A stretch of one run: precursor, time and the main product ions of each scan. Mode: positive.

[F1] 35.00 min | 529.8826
MZ: 105.0370; 110.0582; 155.1740; 316.2901; 327.1844; 341.3536; 358.2523; 375.2026; 377.2164; 395.3246; 419.2136; 421.2530; 441.3072; 479.2195; 481.2370; 485.4792; 525.2899; 527.3883
RelativeIntensity: 47; 54; 46; 70; 76; 79; 59; 44; 76; 48; 81; 56; 48; 44; 53; 56; 87; 100

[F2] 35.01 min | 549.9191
MZ: 243.1479; 282.3167; 284.2548; 285.2798; 293.2010; 296.3399; 298.3426; 299.3362; 309.1985; 336.2445; 341.3441; 343.3182; 393.2045; 414.8560; 415.2433; 426.2563; 503.2896; 547.3918
RelativeIntensity: 30; 24; 28; 20; 19; 30; 100; 21; 22; 20; 28; 38; 19; 23; 22; 26; 22; 66

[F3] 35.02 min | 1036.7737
MZ: 89.0568; 113.0586; 125.1354; 133.0847; 133.9204; 267.0446; 269.1847; 308.6989; 497.2376; 537.5071; 580.4974; 639.3702; 767.4514; 807.0296; 868.1237; 1019.7386; 1031.5693; 1036.7607
RelativeIntensity: 5; 4; 4; 3; 3; 3; 5; 3; 4; 3; 5; 5; 3; 3; 7; 7; 4; 100

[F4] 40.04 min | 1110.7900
MZ: 158.9640; 294.9351; 430.9120; 431.9131; 566.8852; 567.8912; 702.8621; 703.8764; 838.8355; 839.8470; 974.8149
RelativeIntensity: 16; 6; 100; 7; 30; 3; 22; 4; 46; 6; 6

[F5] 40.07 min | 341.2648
MZ: 105.0381; 112.0102; 263.0674; 300.1608; 301.0327; 301.1468; 302.1293; 330.2188; 338.7086; 339.2732; 339.6622; 341.2651
RelativeIntensity: 4; 4; 3; 2; 1; 7; 5; 2; 1; 1; 2; 100

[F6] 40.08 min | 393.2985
MZ: 97.0195; 98.0884; 141.1359; 149.0110; 265.1104; 267.1679; 301.1399; 301.2419; 344.4228; 377.1613; 389.4490; 390.3021; 391.2028; 391.4598; 393.2971
RelativeIntensity: 5; 14; 14; 9; 17; 11; 26; 7; 11; 10; 6; 7; 15; 4; 100

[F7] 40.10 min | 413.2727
MZ: 251.1652; 262.0132; 271.1509; 286.7557; 293.0005; 297.1278; 300.0416; 301.1378; 301.6796; 302.1352; 318.7122; 339.2888; 351.2398; 371.1737; 411.1745; 411.3015
RelativeIntensity: 42; 14; 24; 34; 13; 5; 13; 100; 12; 51; 4; 24; 16; 31; 23; 4

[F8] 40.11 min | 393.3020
MZ: 107.1044; 133.1281; 150.0447; 177.1184; 185.8601; 265.0823; 281.1737; 288.0484; 292.1760; 301.1435; 301.3202; 305.9697; 330.0443; 351.8251; 390.2533; 390.9778; 391.3269; 393.2967
RelativeIntensity: 9; 9; 10; 13; 7; 10; 11; 4; 7; 9; 2; 3; 8; 6; 3; 7; 16; 100

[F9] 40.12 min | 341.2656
MZ: 109.0969; 178.8654; 265.1614; 297.2948; 301.1383; 301.6721; 302.1427; 305.7745; 329.2098; 338.6978; 339.0560; 339.2930; 339.7535; 341.2662
RelativeIntensity: 4; 1; 3; 2; 13; 1; 2; 2; 1; 1; 1; 4; 1; 100

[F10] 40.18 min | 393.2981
MZ: 109.0963; 121.0243; 125.9692; 149.0326; 150.0298; 226.8989; 232.9400; 247.1167; 277.1685; 281.1676; 284.1683; 292.2458; 301.1486; 331.1525; 377.2754; 378.1738; 391.4231; 391.7345
RelativeIntensity: 54; 87; 48; 75; 70; 61; 54; 73; 71; 100; 55; 100; 46; 50; 57; 62; 89; 41

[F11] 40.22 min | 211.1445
MZ: 89.0307; 91.0474; 94.0267; 95.0799; 98.0525; 105.0578; 114.0854; 115.0510; 116.0437; 117.0625; 121.0773; 138.1436; 140.0510; 154.0728; 165.0503; 169.0824; 193.0786; 211.1485
RelativeIntensity: 13; 26; 13; 26; 74; 12; 16; 100; 12; 15; 5; 16; 4; 12; 11; 13; 15; 9

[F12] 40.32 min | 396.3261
MZ: 98.0928; 99.0998; 105.0618; 119.0825; 133.1001; 147.1126; 261.0546; 262.1209; 291.1976; 303.0708; 310.2347; 313.1347; 343.2264; 377.3398; 379.2989; 380.2851; 394.3214; 396.3259
RelativeIntensity: 24; 3; 1; 2; 2; 2; 2; 1; 2; 2; 1; 2; 2; 2; 3; 2; 4; 100

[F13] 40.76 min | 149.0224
MZ: 71.3650; 91.0491
RelativeIntensity: 13; 100

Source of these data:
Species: Bacteria (unidentified marine isolate)
MS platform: micrOTOF-Q II
Insecticidal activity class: C
Medium: A1 liquid medium
Extract: ethyl acetate
Material: bacterial culture extract
Method: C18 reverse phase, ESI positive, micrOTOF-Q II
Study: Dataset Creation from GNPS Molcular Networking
